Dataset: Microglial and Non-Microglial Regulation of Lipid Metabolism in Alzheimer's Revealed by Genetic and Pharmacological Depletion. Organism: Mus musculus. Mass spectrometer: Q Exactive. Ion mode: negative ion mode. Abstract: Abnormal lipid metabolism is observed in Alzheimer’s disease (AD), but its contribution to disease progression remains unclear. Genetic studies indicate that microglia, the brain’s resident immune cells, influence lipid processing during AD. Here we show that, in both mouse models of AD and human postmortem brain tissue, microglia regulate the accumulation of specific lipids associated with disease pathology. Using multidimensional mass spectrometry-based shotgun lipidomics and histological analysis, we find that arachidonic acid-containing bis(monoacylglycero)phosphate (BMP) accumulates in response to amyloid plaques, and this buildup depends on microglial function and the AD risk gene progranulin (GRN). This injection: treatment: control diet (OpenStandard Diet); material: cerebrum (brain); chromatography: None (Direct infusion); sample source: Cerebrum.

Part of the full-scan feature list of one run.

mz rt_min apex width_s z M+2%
576.952 3.32 5.5e4 3 - -
751.503 3.32 4.6e4 11 - -
806.529 3.32 4.2e4 7 - -
722.467 3.32 4.2e4 6 - -
838.538 3.32 4.0e4 10 - -
934.940 3.32 3.8e4 12 - -
880.569 3.32 3.6e4 9 - -
589.460 3.32 3.5e4 4 - -
991.914 3.32 3.3e4 6 - -
783.498 3.32 3.2e4 3 - -
860.542 3.32 3.0e4 8 - -
637.445 3.32 2.9e4 4 - -
594.289 3.32 2.9e4 9 - -
568.276 3.32 2.8e4 5 - -
558.312 3.32 2.7e4 3 - -
567.948 3.32 2.6e4 11 - -
796.510 3.32 2.6e4 11 - -
746.970 3.32 2.6e4 3 - -
660.952 3.32 2.5e4 20 - -
708.935 3.32 2.5e4 5 - -
624.951 3.32 2.4e4 25 - -
585.486 3.34 1.7e4 12 - -
880.506 3.36 1.8e4 3 - -
634.946 3.38 2.2e4 4 - -
796.985 3.38 1.7e4 4 - -
643.445 3.38 4.4e4 5 - -
740.008 3.38 3.0e4 9 - -
983.080 3.38 1.8e4 5 - -
758.970 3.39 1.4e4 6 - -
662.338 3.40 2.5e4 5 - -
657.483 3.40 1.9e4 4 - -
655.308 3.41 3.7e4 5 - -
634.335 3.41 2.9e4 16 - -
554.281 3.41 2.4e4 5 - -
826.431 3.41 2.2e4 8 - -
959.420 3.41 2.0e4 4 - -
902.854 3.42 2.1e4 3 - -
983.809 3.43 5.1e4 2 - -
607.471 3.43 4.9e4 5 - -
685.515 3.43 4.9e4 3 - -
639.460 3.43 4.8e4 5 - -
721.479 3.43 4.5e4 2 - -
914.530 3.43 4.5e4 9 - -
901.526 3.43 4.4e4 3 - -
815.419 3.43 4.3e4 4 - -
685.319 3.43 4.0e4 7 - -
747.495 3.43 4.0e4 3 - -
809.611 3.43 3.9e4 6 - -
593.492 3.43 3.8e4 3 - -
729.541 3.43 3.6e4 8 - -
818.531 3.43 3.3e4 3 - -
831.413 3.43 3.0e4 5 - -
712.985 3.43 2.8e4 7 - -
803.527 3.43 2.8e4 5 - -
618.329 3.43 2.8e4 4 - -
813.446 3.43 2.8e4 5 - -
655.419 3.43 2.8e4 11 - -
572.330 3.43 2.7e4 9 - -
734.416 3.43 2.7e4 10 - -
570.339 3.43 2.6e4 5 - -
610.449 3.43 2.6e4 5 - -
751.525 3.43 2.6e4 4 - -
784.511 3.43 2.5e4 5 - -
694.528 3.43 2.5e4 3 - -
795.570 3.43 2.5e4 4 - -
671.464 3.43 2.4e4 7 - -
902.636 3.43 2.4e4 3 - -
705.408 3.43 2.3e4 8 - -
558.953 3.43 2.2e4 10 - -
859.471 3.44 5.9e4 4 - -
642.494 3.44 4.4e4 4 - -
700.537 3.44 4.2e4 7 - -
795.515 3.44 3.2e4 4 - -
998.829 3.44 3.0e4 3 - -
644.473 3.44 3.0e4 5 - -
658.431 3.44 2.9e4 4 - -
981.841 3.44 2.5e4 4 - -
819.486 3.44 2.5e4 4 - -
700.415 3.44 2.3e4 6 - -
691.943 3.44 2.1e4 2 - -
568.324 3.44 2.0e4 3 - -
870.619 3.44 1.9e4 5 - -
891.921 3.45 2.2e4 5 - -
575.465 3.45 1.9e4 4 - -
995.124 3.48 5.7e4 4 - -
678.463 3.48 5.5e4 2 - -
856.567 3.48 5.4e4 3 1 -
678.402 3.48 5.2e4 12 - -
834.485 3.48 4.5e4 7 - -
743.540 3.48 4.5e4 3 - -
562.518 3.48 4.2e4 4 - -
604.313 3.48 4.2e4 4 - -
588.323 3.48 3.8e4 2 - -
826.676 3.48 3.6e4 7 - -
774.527 3.48 3.5e4 12 - -
589.460 3.48 3.4e4 4 - -
558.312 3.48 3.1e4 7 - -
645.447 3.48 2.9e4 3 - -
598.335 3.48 2.9e4 6 - -
759.534 3.48 2.7e4 6 - -
